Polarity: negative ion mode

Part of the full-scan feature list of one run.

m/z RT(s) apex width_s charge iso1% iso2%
362.731 1092 3.3e1 16 - - -
422.740 1092 3.0e1 8 - - -
665.565 1092 2.1e1 8 - - -
300.791 1093 3.0e1 18 - - -
639.591 1093 1.7e1 8 - - -
304.792 1094 5.3e1 12 - - -
592.572 1094 1.6e1 7 - - -
259.832 1095 1.8e1 12 - - -
246.939 1096 1.9e1 5 - - -
302.792 1098 5.1e1 16 - - -
358.726 1098 2.5e1 11 - - -
359.719 1101 2.6e1 13 - - -
304.788 1105 4.3e1 5 - - -
250.945 1105 2.4e1 27 - - -
521.627 1106 2.0e1 11 - - -
308.790 1107 3.6e1 12 - - -
300.789 1108 2.2e1 9 - - -
361.727 1108 2.2e1 15 - - -
218.834 1108 1.9e1 11 - - -
140.901 1108 1.9e1 9 - - -
216.837 1109 2.2e1 7 - - -
190.932 1110 1.8e1 4 - - -
246.941 1111 2.6e1 12 - - -
146.939 1112 2.2e1 10 - - -
218.830 1113 2.4e1 6 - - -
304.792 1115 5.0e1 18 - - -
248.944 1115 3.2e1 26 - - -
360.724 1115 1.8e1 7 - - -
102.949 1116 1.9e1 17 - - -
302.793 1119 4.1e1 10 - - -
299.788 1119 2.0e1 18 - - -
306.789 1120 3.4e1 12 - - -
190.890 1123 1.8e1 19 - - -
248.946 1125 2.8e1 6 - - -
306.794 1127 3.7e1 11 - - -
305.786 1128 3.4e1 12 - - -
449.696 1128 1.8e1 22 - - -
146.900 1131 2.4e1 35 - - -
247.943 1131 2.0e1 32 - - -
248.942 1132 3.6e1 14 - - -
308.787 1132 2.9e1 6 - - -
246.942 1132 2.6e1 19 - - -
303.800 1133 2.5e1 6 - - -
352.862 1133 2.1e1 12 - - -
146.942 1134 1.7e1 6 - - -
144.900 1137 2.3e1 33 - - -
146.903 1139 2.2e1 15 - - -
246.937 1140 2.5e1 4 - - -
137.012 1142 2.2e1 13 - - -
308.784 1145 2.5e1 6 - - -
250.946 1146 3.5e1 9 - - -
307.859 1146 1.7e1 10 - - -
248.944 1149 3.2e1 8 - - -
164.899 1154 3.9e1 17 - - -
246.940 1154 2.8e1 12 - - -
140.904 1154 1.8e1 26 - - -
146.901 1158 2.3e1 11 - - -
304.793 1159 3.5e1 5 - - -
305.791 1160 2.7e1 6 - - -
220.831 1161 1.9e1 10 - - -
